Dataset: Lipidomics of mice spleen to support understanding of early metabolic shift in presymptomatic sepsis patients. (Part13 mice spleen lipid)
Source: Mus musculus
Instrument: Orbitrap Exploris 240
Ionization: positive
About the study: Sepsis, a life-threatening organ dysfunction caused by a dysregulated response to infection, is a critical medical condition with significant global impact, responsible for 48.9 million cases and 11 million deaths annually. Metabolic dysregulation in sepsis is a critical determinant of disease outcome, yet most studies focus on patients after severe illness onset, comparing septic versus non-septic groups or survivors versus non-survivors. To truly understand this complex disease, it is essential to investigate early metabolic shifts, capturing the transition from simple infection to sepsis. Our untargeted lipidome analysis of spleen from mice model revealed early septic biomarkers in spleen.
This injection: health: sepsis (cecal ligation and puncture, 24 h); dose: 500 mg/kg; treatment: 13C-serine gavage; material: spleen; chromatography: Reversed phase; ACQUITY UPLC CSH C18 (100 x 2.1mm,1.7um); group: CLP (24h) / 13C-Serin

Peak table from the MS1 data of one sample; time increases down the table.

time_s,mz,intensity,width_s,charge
181,742.637,5.6e5,3,1
181,770.668,3.5e5,3,-
182,588.418,1.3e6,5,1
182,515.329,1.0e6,4,1
182,763.566,8.0e5,3,1
182,310.310,5.0e5,4,-
182,681.495,3.4e5,4,2
182,236.168,2.8e5,5,-
182,210.110,2.6e5,3,-
182,511.255,2.4e5,4,-
182,560.386,2.4e5,5,1
182,762.570,2.2e5,3,-
182,350.254,1.8e5,17,-
182,783.663,1.8e5,3,-
182,238.099,1.7e5,10,-
182,614.142,1.2e6,5,1
182,371.240,4.4e5,5,-
182,214.918,3.5e5,7,-
182,282.905,2.9e5,7,-
182,411.243,2.2e5,3,-
182,232.928,2.2e5,8,-
182,228.105,1.7e5,42,-
183,659.482,3.0e5,4,2
184,698.542,1.9e5,3,-
185,637.468,3.1e5,5,2
185,671.135,2.4e5,5,1
186,388.254,1.7e5,42,-
186,319.263,5.1e5,3,1
186,688.161,3.4e5,5,1
187,654.515,3.1e5,4,-
187,527.220,2.6e5,7,-
188,764.159,4.7e5,3,1
188,854.488,3.4e5,5,1
188,429.278,3.3e5,7,1
188,548.431,3.3e5,3,-
188,615.455,2.8e5,5,2
188,512.260,2.3e5,7,-
188,875.520,2.1e5,6,-
188,876.527,2.0e5,7,-
188,931.534,1.8e5,5,1
188,475.342,1.1e6,4,1
188,497.324,7.3e5,3,1
188,785.549,4.5e5,5,1
188,345.206,3.9e5,4,-
188,761.651,3.1e5,5,1
188,370.368,2.4e5,5,-
188,725.611,2.1e5,5,1
188,745.490,1.7e5,4,1
189,770.535,1.7e6,5,1
189,741.582,1.6e6,4,1
189,818.566,1.6e6,3,1
189,397.272,1.4e6,4,1
189,1121.866,8.3e5,3,1
189,785.599,7.0e5,4,-
189,762.570,6.8e5,5,-
189,427.290,6.7e5,5,1
189,741.092,6.5e5,3,-
189,786.601,6.0e5,4,1
189,763.053,4.5e5,3,-
189,869.562,3.5e5,3,1
189,825.535,3.3e5,5,1
189,460.259,3.3e5,4,-
189,1037.827,2.9e5,4,1
189,768.651,2.9e5,5,-
189,805.057,2.6e5,3,2
189,1149.856,2.5e5,3,-
189,984.210,2.5e5,3,-
189,267.268,2.2e5,3,-
189,484.294,1.9e5,3,-
189,707.603,1.9e5,5,-
189,1127.883,1.9e5,4,-
189,961.682,1.8e5,3,-
190,853.539,7.7e5,5,1
190,768.579,6.4e5,5,-
190,376.342,4.0e5,4,1
190,549.455,2.6e5,3,-
190,654.332,2.6e5,6,1
190,765.608,2.3e5,6,1
190,694.484,1.7e5,3,1
190,371.240,7.1e5,7,-
190,690.140,6.4e5,4,1
190,760.647,6.3e5,5,-
190,453.253,2.6e5,7,1
190,848.516,2.2e5,18,1
190,593.442,2.1e5,7,2
190,503.328,1.8e5,3,-
191,511.257,8.7e5,7,-
191,331.248,2.7e5,7,1
191,610.489,2.5e5,4,1
191,847.516,1.7e5,6,-
191,361.366,1.7e5,41,-
191,373.081,1.6e5,7,-
191,792.514,1.6e5,6,-
191,336.326,5.4e5,3,-
191,769.670,2.8e5,4,-
191,501.227,2.1e5,8,-
191,579.244,1.7e5,8,-
191,210.110,1.7e5,5,-
191,598.116,1.6e5,7,-
192,798.699,1.9e6,3,1
192,770.668,1.4e6,3,1
192,784.685,5.0e5,3,1
192,797.702,4.0e5,3,-
192,716.401,2.5e5,5,1
192,571.429,2.4e5,5,2
192,597.115,2.3e5,4,-
192,579.105,2.2e5,7,1
193,656.226,5.9e5,5,-
193,594.158,4.2e5,5,-
193,772.464,3.1e5,4,1
193,595.158,3.0e5,4,1
193,642.174,3.0e5,3,-
193,468.390,2.6e5,16,-
193,512.416,2.3e5,42,-
193,452.394,2.0e5,42,-
193,449.115,6.9e5,4,1
193,596.474,2.2e5,3,-
194,429.089,1.8e6,4,1
194,505.178,8.5e5,3,1
194,658.203,7.5e5,3,1
194,564.251,4.5e5,3,1
194,635.129,4.4e5,3,1
194,549.416,3.7e5,4,2
194,403.278,3.6e5,4,1
194,672.217,2.9e5,3,1
194,686.236,2.7e5,3,1
194,359.028,2.3e5,4,-
194,540.447,2.0e5,38,-
194,484.384,2.0e5,35,-
194,379.282,2.0e5,3,-
194,804.489,1.9e5,33,-
194,523.097,1.7e5,3,-
195,630.171,7.3e5,3,1
195,391.285,4.2e5,4,1
195,324.363,3.4e5,5,1
195,566.462,2.4e5,4,1
195,595.134,2.1e5,3,-
195,976.533,1.9e5,3,1
195,559.131,9.1e5,4,1
195,537.148,4.3e5,5,-
195,464.374,3.8e5,4,1
195,413.266,3.6e5,4,1
195,415.037,3.5e5,4,-
195,424.363,2.0e5,38,-
195,436.342,1.7e5,4,-
195,416.037,1.7e5,3,-
196,447.099,1.3e6,3,1
196,503.108,1.1e6,4,1
196,582.208,1.1e6,4,-
196,575.105,9.0e5,3,1
196,583.208,7.8e5,3,1
196,596.223,6.5e5,5,1
196,527.403,2.6e5,4,2
196,431.068,1.7e5,6,1
196,283.175,1.7e5,33,-
197,524.129,1.3e6,4,1
197,507.103,9.4e5,4,1
197,778.210,5.9e5,4,1
197,505.085,2.6e5,3,-
197,438.379,2.5e5,43,-
197,214.918,1.9e5,31,-
197,568.192,7.0e5,4,1
197,470.421,5.9e5,3,1
197,521.117,5.3e5,3,1
197,552.447,4.1e5,4,1
197,657.227,3.9e5,8,1
198,522.436,2.6e5,3,1
198,689.162,1.8e5,4,-
199,482.405,2.8e5,43,-
199,241.180,7.4e5,3,-
199,388.342,5.2e5,3,1
199,763.606,5.0e5,3,1
199,414.358,1.8e5,3,-
200,430.389,1.8e6,4,1
200,360.363,4.8e5,45,-
200,402.358,2.2e5,5,-
200,556.442,2.0e5,42,-
201,593.158,5.0e5,4,1
201,508.421,2.3e5,3,1
201,588.447,2.6e5,3,1
201,593.402,1.9e5,4,1
204,452.446,3.8e5,4,1
204,778.209,2.9e5,5,1
204,524.130,1.7e5,3,-
205,552.462,2.7e5,4,1
205,499.107,2.6e5,4,1
205,340.285,2.4e5,4,-
206,297.082,1.5e6,4,-
206,355.070,9.3e5,4,1
206,299.062,7.3e5,5,-
206,461.151,3.5e5,4,1
206,298.082,2.7e5,5,-
206,299.078,2.6e5,4,-
206,281.051,2.6e5,4,1
206,221.084,1.7e5,3,-
206,614.484,1.7e5,42,-
207,656.226,1.5e6,3,1
207,593.158,7.0e5,4,1
207,431.068,5.9e5,4,1
207,506.209,3.9e5,3,1
